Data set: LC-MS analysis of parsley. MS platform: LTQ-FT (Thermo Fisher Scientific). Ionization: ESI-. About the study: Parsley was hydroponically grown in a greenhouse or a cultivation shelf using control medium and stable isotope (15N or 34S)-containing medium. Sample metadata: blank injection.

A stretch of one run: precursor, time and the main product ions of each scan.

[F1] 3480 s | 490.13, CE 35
Dominant: 454.30
Trace: 443.36,444.18,466.40

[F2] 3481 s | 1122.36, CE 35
Dominant: 720.21
Major: 1030.56,1064.27
Minor: 1065.72,1104.04,1104.78
Trace: 1061.10,1093.05,1094.28

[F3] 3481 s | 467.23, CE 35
Dominant: 420.89
Major: 253.13,371.35,387.46,429.05,431.19,449.23,457.92
Minor: 161.19,334.17,357.37,359.40,397.77,403.41,407.19,421.68,424.30,432.39,445.34,458.94
Trace: 320.95,327.35,370.35,379.10,380.15,448.44,453.64

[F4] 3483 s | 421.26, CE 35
Dominant: 375.19
Major: 357.33,386.30
Minor: 377.16
Trace: 315.12,325.36,339.29,384.03,384.98,403.02,403.85,413.08

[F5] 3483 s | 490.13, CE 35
Dominant: 454.32
Trace: 444.09,446.67,472.56

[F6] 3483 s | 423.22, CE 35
Dominant: 388.02,405.07
Major: 386.04,406.21
Minor: 321.19,334.99,338.13,359.28,376.97,378.19,379.46,399.69
Trace: 238.20,287.14,323.10,326.88,333.31,358.65,362.86,385.05,402.98

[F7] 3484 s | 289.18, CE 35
Dominant: 271.25

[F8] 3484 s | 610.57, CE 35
Dominant: 563.96,592.97
Major: 243.90,472.95,511.04,516.56,543.16,551.16,565.23,591.80,593.74,601.47
Minor: 280.02,476.31,514.17,519.81,536.09,566.79,579.98,580.92,581.62,610.71
Trace: 302.13,399.31,462.60

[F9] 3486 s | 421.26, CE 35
Dominant: 357.33,375.17
Major: 325.34
Minor: 309.16,373.03,385.40,402.70,403.31,403.95
Trace: 305.34,307.01,317.30,331.41,339.62,347.57,349.33,367.24,375.88,384.18,386.27,387.10,388.89,393.39,406.41

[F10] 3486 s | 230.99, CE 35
Dominant: 213.09
Major: 185.04
Minor: 143.08,169.04,186.92,210.93,214.04
Trace: 92.91,111.10,180.67,184.30,191.06,195.03,202.98,204.81,215.31

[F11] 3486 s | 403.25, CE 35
Dominant: 357.18
Major: 339.29,385.15
Minor: 307.17,355.18,360.03,365.14,367.32
Trace: 172.97,201.18,289.08,292.84,310.91,358.07,384.26,385.92,387.32

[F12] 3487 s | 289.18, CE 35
Dominant: 271.20

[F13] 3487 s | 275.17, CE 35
Dominant: 257.15

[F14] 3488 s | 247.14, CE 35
Dominant: 229.24

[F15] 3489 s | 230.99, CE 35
Dominant: 184.95,213.02
Major: 187.01
Minor: 158.79,195.00,205.20,210.92,214.16
Trace: 114.99,117.05,142.66,151.19,170.05,180.89,188.79,212.11,215.34,231.18

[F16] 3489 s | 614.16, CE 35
Dominant: 317.43,557.65,585.90
Major: 303.45,346.05,518.28,530.57,573.92,588.62,597.12
Minor: 457.09,514.64,540.84,568.05,581.95,594.80,595.92
Trace: 487.60

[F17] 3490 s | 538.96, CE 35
Dominant: 431.10
Major: 493.32
Trace: 454.00,492.40,501.18,521.34,539.10

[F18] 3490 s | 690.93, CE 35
Dominant: 660.46
Major: 547.79,635.17,644.75,654.23,662.90,669.08,672.88,681.31
Minor: 499.81,548.95,582.77,595.72,603.35,605.34,606.81,622.59,632.48,642.65,646.90,672.12,673.93,690.80
Trace: 414.22,646.29,647.65,678.74

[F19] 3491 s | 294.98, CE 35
Dominant: 231.05
Trace: 251.10,277.09

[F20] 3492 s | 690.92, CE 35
Dominant: 663.92,668.24,676.23
Major: 582.18,603.10,622.73,659.88,661.84,672.92,681.55,682.26,689.15
Minor: 231.16,537.78,596.25,602.31,615.26,619.95,632.41,644.14,644.90,654.89
Trace: 360.18

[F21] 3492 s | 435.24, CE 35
Dominant: 371.43,416.89
Major: 244.86,337.46,353.03,367.06,388.96,389.59
Minor: 221.37,235.01,241.21,246.98,275.23,289.20,307.11,313.00,339.16,339.81,363.28,374.24,397.04,399.13,400.00,418.09
Trace: 202.98,347.23,348.04,390.89,393.32,397.87

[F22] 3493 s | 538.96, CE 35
Dominant: 431.09
Minor: 503.44,521.33
Trace: 251.33,281.09,396.84,408.81,471.40,493.43

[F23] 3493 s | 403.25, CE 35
Dominant: 357.14
Minor: 288.96,339.39,359.01,367.20,383.26,385.29
Trace: 243.23,259.14,307.42,319.20,335.52,342.73,359.98

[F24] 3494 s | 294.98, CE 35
Dominant: 231.06
Trace: 277.19

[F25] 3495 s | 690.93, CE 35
Dominant: 539.99,673.64
Major: 594.70,644.42,663.37
Minor: 603.02,606.92,645.85,655.35,660.19
Trace: 411.50,505.56,535.54,623.77,645.03,690.78

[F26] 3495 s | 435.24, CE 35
Dominant: 389.13,417.31
Major: 277.44,391.28,426.76
Minor: 176.10,210.92,246.30,259.48,288.97,333.15,344.02,353.35,363.32,400.06,411.95,415.99
Trace: 167.28,191.08,193.22,270.90,309.47,327.97,337.88,362.22,397.28,399.43

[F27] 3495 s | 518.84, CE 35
Dominant: 482.16
Major: 456.25,472.99,483.15,501.20
Minor: 391.30,439.49,445.09,500.30
Trace: 423.52,431.57,446.25,451.32,472.21,473.82,474.69,505.27,510.93,519.12

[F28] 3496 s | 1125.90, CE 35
Dominant: 1098.10,1107.27
Major: 1093.99
Minor: 1029.31,1055.51

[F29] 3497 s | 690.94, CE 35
Dominant: 644.35,667.86
Major: 590.20,629.12,645.14,662.59,673.04,674.06
Minor: 508.28,524.54,556.95,595.45,622.17,655.19
Trace: 647.90,682.83

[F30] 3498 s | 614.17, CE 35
Dominant: 218.04,571.33,596.47
Major: 506.20,517.80,605.15
Minor: 457.09,478.02,522.20,524.17,550.30,567.76,578.04,595.76,614.32
Trace: 334.28,461.57,587.13
